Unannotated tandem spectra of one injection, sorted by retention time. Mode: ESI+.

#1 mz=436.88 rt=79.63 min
m/z 186.9122[3%],209.1649[7%],210.1491[10%],210.1684[7%],211.1521[5%],226.1915[17%],227.1949[18%],228.1592[1%],300.8952[8%],300.9668[2%],301.1750[2%],301.2117[10%],322.8852[3%],335.2432[1%],336.2283[23%],337.2318[60%],338.2344[6%],366.9335[1%],368.8533[2%],368.8813[21%],369.1627[2%],369.1990[23%],390.8275[3%],390.8745[100%],391.0612[11%],391.2850[3%],391.3421[2%],392.0369[8%],409.0457[2%],410.0491[13%],411.0523[1%],418.1092[22%],418.3258[25%],419.1124[4%],419.2560[1%],419.3286[4%].

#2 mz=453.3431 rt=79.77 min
m/z 209.1652[33%],210.1491[6%],210.1684[3%],226.1916[11%],227.1756[1%],228.1597[2%],325.2964[1%],326.2807[3%],335.2446[2%],336.2285[23%],337.2318[3%],343.3073[2%],417.3230[5%],418.3263[1%],435.3336[100%],436.3370[40%],453.3442[11%].

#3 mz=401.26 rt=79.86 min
m/z 210.1490[1%],227.1756[2%],228.1595[2%],242.1752[3%],264.9285[11%],332.8423[4%],332.8770[3%],332.9160[2%],337.2123[22%],369.2384[100%],382.9772[1%],383.2542[5%].

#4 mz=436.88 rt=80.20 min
m/z 182.1540[2%],186.9114[3%],209.1650[10%],210.1492[12%],210.1683[9%],211.1523[7%],226.1915[22%],227.1950[24%],228.1597[2%],300.8955[7%],300.9684[1%],301.2115[4%],310.2571[2%],322.8854[3%],335.2443[1%],336.2284[31%],337.2317[79%],338.2345[8%],368.8500[2%],368.8811[21%],368.9559[1%],369.1638[1%],369.1991[9%],390.8260[4%],390.8746[100%],391.0618[13%],391.2862[2%],391.3428[2%],392.0373[7%],392.0619[2%],408.0440[2%],410.0487[12%],418.1093[29%],418.3260[35%],419.1110[2%],419.3291[4%].

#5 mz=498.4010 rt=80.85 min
m/z 127.8974[3%],148.0157[3%],161.9411[3%],164.8743[3%],180.8577[3%],235.8668[3%],261.2906[3%],266.9071[3%],362.8797[4%],362.9257[6%],386.1808[3%],390.0604[100%],391.0638[18%],403.4012[3%],430.8692[36%],430.9184[8%],452.8225[6%],453.0716[51%],453.3447[6%],454.0298[36%],454.0760[4%],455.0340[9%],472.0600[5%],480.1180[36%],480.9897[3%],481.1023[9%],481.1257[5%],481.3396[7%].

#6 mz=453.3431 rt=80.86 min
m/z 209.1651[36%],210.1491[7%],210.1684[3%],226.1915[10%],227.1754[1%],228.1595[2%],326.2804[3%],335.2446[2%],336.2283[23%],337.2317[4%],343.3072[2%],417.3227[6%],418.3258[1%],435.3334[100%],436.3367[48%],453.3438[12%].

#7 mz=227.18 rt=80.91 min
m/z 90.9766[25%],100.1120[5%],117.1387[1%],158.9641[100%],186.9120[1%],209.1649[66%].

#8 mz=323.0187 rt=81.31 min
m/z 175.0018[1%],223.0385[1%],251.0339[13%],254.8993[2%],295.0237[16%],304.0241[93%],304.8632[1%],305.0275[27%],323.0187[100%].

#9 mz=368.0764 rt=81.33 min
m/z 210.1490[2%],228.1599[1%],242.1752[1%],323.0380[1%],337.2123[28%],350.0661[30%],351.0694[100%].

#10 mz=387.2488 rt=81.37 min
m/z 227.1755[2%],228.1594[1%],337.2122[20%],355.2229[28%],369.0801[11%],369.2384[100%].

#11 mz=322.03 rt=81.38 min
m/z 251.0339[4%],295.0238[6%],303.0401[4%],304.0241[100%],305.0275[1%],322.0347[15%].

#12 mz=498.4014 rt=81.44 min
m/z 138.1463[6%],141.1604[5%],153.0990[6%],199.8257[6%],204.0939[6%],208.9001[6%],234.2662[6%],236.0471[6%],254.7683[6%],323.7459[7%],361.6650[6%],390.0596[100%],391.0627[20%],391.7448[19%],394.3463[6%],400.0079[8%],409.0280[8%],453.0706[54%],453.3460[23%],454.0577[7%],454.0703[7%],477.9870[8%],480.1176[33%],480.3532[8%],480.9889[10%],481.1034[22%],481.3406[29%].

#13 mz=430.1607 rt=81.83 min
m/z 105.0692[3%],166.1277[3%],199.1101[3%],208.9531[8%],210.9514[4%],213.9595[3%],216.1232[6%],279.0301[3%],296.9857[3%],318.9223[16%],319.9249[6%],320.9194[37%],332.8856[4%],342.0198[5%],368.0766[7%],384.7656[9%],384.9955[5%],385.1031[100%],386.2648[3%],394.8372[3%],402.0634[6%],411.7884[5%],412.0437[15%],413.0457[3%],413.0769[21%].

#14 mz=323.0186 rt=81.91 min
m/z 175.0019[1%],251.0339[11%],295.0237[14%],304.0241[100%],305.0276[26%],323.0187[99%].

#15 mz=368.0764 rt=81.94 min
m/z 210.1494[1%],323.0381[2%],337.2124[15%],350.0662[38%],351.0694[100%],359.2142[1%].

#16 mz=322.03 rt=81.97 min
m/z 175.0022[1%],251.0340[5%],295.0238[6%],303.0400[3%],304.0241[100%],305.0279[1%],322.0347[15%].

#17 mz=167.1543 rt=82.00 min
m/z 76.0883[3%],88.0274[3%],122.0965[11%],125.9734[11%],132.0826[4%],133.9846[3%],139.1233[7%],140.8950[4%],157.9274[3%],167.1544[100%].

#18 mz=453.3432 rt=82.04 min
m/z 209.1650[36%],210.1489[7%],210.1682[5%],226.1915[12%],227.1756[1%],227.1948[1%],228.1597[2%],325.2963[1%],326.2803[3%],335.2447[2%],336.2281[24%],337.2316[5%],343.3065[2%],417.3224[6%],418.3259[2%],435.3331[100%],436.3365[56%],453.3437[11%].

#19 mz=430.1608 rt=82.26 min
m/z 208.9534[3%],210.9500[2%],318.9220[10%],320.9193[21%],332.8842[2%],386.0872[100%],413.0766[17%],414.0630[1%].

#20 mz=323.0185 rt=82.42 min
m/z 175.0024[1%],223.0391[1%],251.0340[12%],295.0237[17%],296.0276[1%],304.0242[81%],305.0276[24%],323.0187[100%].

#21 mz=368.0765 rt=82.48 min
m/z 323.0383[2%],337.2123[12%],350.0661[32%],351.0694[100%].

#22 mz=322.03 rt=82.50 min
m/z 175.0023[1%],251.0339[4%],295.0237[6%],303.0400[3%],304.0240[100%],322.0347[14%].

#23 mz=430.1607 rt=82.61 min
m/z 113.9143[3%],118.9113[2%],120.0236[4%],121.0327[2%],158.9482[2%],186.8335[2%],205.8423[2%],208.9537[8%],210.9509[3%],216.1232[3%],242.7989[2%],254.8348[2%],260.2204[2%],318.9225[28%],320.9193[49%],335.2795[3%],368.0763[11%],384.7668[7%],385.1033[100%],386.2643[3%],395.0679[4%],402.0628[2%],412.0451[5%],413.0517[3%],413.0769[19%],415.0634[2%].

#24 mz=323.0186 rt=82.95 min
m/z 175.0023[1%],223.0388[1%],251.0339[10%],295.0238[14%],304.0241[75%],305.0276[16%],323.0186[100%].

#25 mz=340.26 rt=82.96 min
m/z 120.0236[1%],209.1650[1%],210.1490[28%],211.1522[2%],227.1756[17%],228.1596[6%],267.7228[2%],276.7278[100%],277.2295[22%],285.2408[1%],322.0348[25%],322.2492[2%],326.2811[1%],331.2542[66%],331.7557[12%].

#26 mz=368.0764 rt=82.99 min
m/z 323.0380[1%],337.2122[10%],350.0661[31%],351.0693[100%].

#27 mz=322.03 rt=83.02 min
m/z 175.0023[1%],251.0340[4%],295.0237[7%],303.0401[3%],304.0241[100%],322.0347[14%].

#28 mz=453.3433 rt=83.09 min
m/z 209.1650[34%],210.1489[7%],210.1682[3%],226.1914[10%],227.1755[1%],227.1948[1%],228.1593[2%],325.2961[1%],326.2803[2%],335.2444[2%],336.2281[22%],337.2315[4%],343.3069[2%],417.3225[5%],418.3260[1%],435.3332[100%],436.3365[43%],453.3437[12%].

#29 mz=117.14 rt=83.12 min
m/z 51.9013[6%],61.9827[8%],65.0056[5%],69.0836[6%],78.9684[6%],86.0429[6%],92.9072[7%],98.9618[8%],100.1121[100%].

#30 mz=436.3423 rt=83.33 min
m/z 111.9738[2%],112.9650[2%],120.0237[8%],166.0510[2%],192.1387[2%],196.7868[1%],201.9692[2%],209.1650[15%],210.1490[11%],210.1681[10%],211.1523[7%],226.1914[29%],227.1949[26%],228.1597[2%],272.0695[1%],309.2576[2%],312.2206[2%],324.9132[2%],336.2283[32%],337.2316[100%],337.9722[3%],348.9683[2%],350.8091[2%],357.2104[2%],369.4578[2%],375.8382[2%],391.2839[9%],413.7677[2%],417.3227[3%],418.3260[35%],429.0791[2%],431.4651[2%].

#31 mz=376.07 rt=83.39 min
m/z 120.0236[6%],120.9932[1%],141.1743[1%],151.0133[1%],175.0789[1%],180.9988[1%],189.9411[1%],201.1456[1%],229.1167[1%],279.8797[1%],303.0401[2%],312.1676[1%],321.0506[11%],323.0183[14%],331.0709[19%],341.0292[91%],349.0818[100%],358.2329[1%],358.8635[15%],359.0397[60%].

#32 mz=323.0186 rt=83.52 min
m/z 175.0025[1%],223.0388[1%],251.0340[10%],295.0238[15%],304.0242[76%],305.0276[17%],323.0187[100%].

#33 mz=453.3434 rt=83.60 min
m/z 209.1649[33%],210.1489[6%],210.1683[5%],211.1524[1%],226.1914[11%],227.1950[2%],228.1596[2%],325.2959[1%],326.2803[2%],335.2442[2%],336.2281[21%],337.2313[7%],343.3070[2%],344.3102[1%],417.3224[5%],418.3261[3%],435.3332[94%],436.3364[100%],453.3436[10%].

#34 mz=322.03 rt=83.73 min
m/z 175.0023[1%],251.0340[7%],295.0238[10%],303.0397[1%],304.0242[100%],305.0279[3%],322.0347[13%].

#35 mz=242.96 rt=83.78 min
m/z 75.1048[2%],105.0070[2%],120.0237[3%],122.9491[2%],139.0901[2%],144.0776[2%],154.0751[2%],162.8623[2%],169.0274[7%],169.8292[2%],175.9420[2%],181.9301[26%],187.0378[14%],187.0938[2%],193.1386[7%],196.9536[100%],197.0325[5%],197.0583[10%],197.9614[34%],198.9689[8%],199.9420[2%],199.9610[3%],201.9580[3%],202.7851[2%],214.9641[10%],215.0814[6%],224.9935[16%],225.0645[17%],225.1586[4%],225.9775[23%],226.1440[6%],227.9356[27%],238.9729[5%].

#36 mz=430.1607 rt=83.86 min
m/z 117.9949[3%],120.0234[4%],146.0813[2%],187.2065[2%],208.9533[14%],210.9499[4%],214.0415[3%],224.9860[3%],265.7010[2%],279.0291[4%],300.0976[3%],316.0095[3%],318.9223[26%],319.9260[5%],320.9192[49%],333.2987[3%],368.0755[7%],371.9930[3%],384.7664[6%],385.1033[100%],386.2646[3%],413.0765[18%].

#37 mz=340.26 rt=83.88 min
m/z 120.0238[1%],209.1644[2%],210.1490[30%],211.1523[3%],227.1755[16%],228.1597[6%],228.1786[1%],267.7226[4%],276.7279[100%],277.2296[33%],294.9210[1%],322.0348[41%],322.2485[2%],326.2789[1%],331.2542[63%],331.7557[23%].

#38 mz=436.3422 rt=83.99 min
m/z 120.0237[3%],168.0051[1%],204.2500[2%],209.1651[16%],210.1492[12%],210.1683[11%],211.1524[6%],213.1133[2%],226.1916[34%],227.1951[26%],228.1596[2%],229.1620[2%],309.2537[3%],326.2795[3%],327.2856[2%],336.2283[45%],337.2317[100%],389.8531[2%],391.2863[3%],401.2670[2%],411.9862[1%],417.3225[9%],418.3261[39%],436.3361[6%].

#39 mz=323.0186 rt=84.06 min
m/z 175.0022[1%],223.0387[1%],251.0340[11%],295.0237[17%],304.0241[74%],305.0276[20%],323.0186[100%].

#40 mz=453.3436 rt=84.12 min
m/z 209.1648[34%],210.1488[6%],210.1681[5%],226.1913[11%],227.1947[2%],228.1594[2%],326.2799[2%],335.2439[2%],336.2279[21%],337.2315[6%],343.3066[2%],344.3100[1%],417.3222[4%],418.3254[3%],435.3329[94%],436.3362[100%],453.3434[12%].

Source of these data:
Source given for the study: environmental samples
Acquired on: LTQ Orbitrap Velos Pro
Study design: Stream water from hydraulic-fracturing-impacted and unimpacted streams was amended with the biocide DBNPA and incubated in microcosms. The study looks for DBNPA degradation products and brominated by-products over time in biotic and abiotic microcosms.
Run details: material: stream water; setting: East Elk stream; time: day 14; microcosm type: abiotic; treatment: DBNPA biocide; health: hydraulic fracturing unimpacted
Title: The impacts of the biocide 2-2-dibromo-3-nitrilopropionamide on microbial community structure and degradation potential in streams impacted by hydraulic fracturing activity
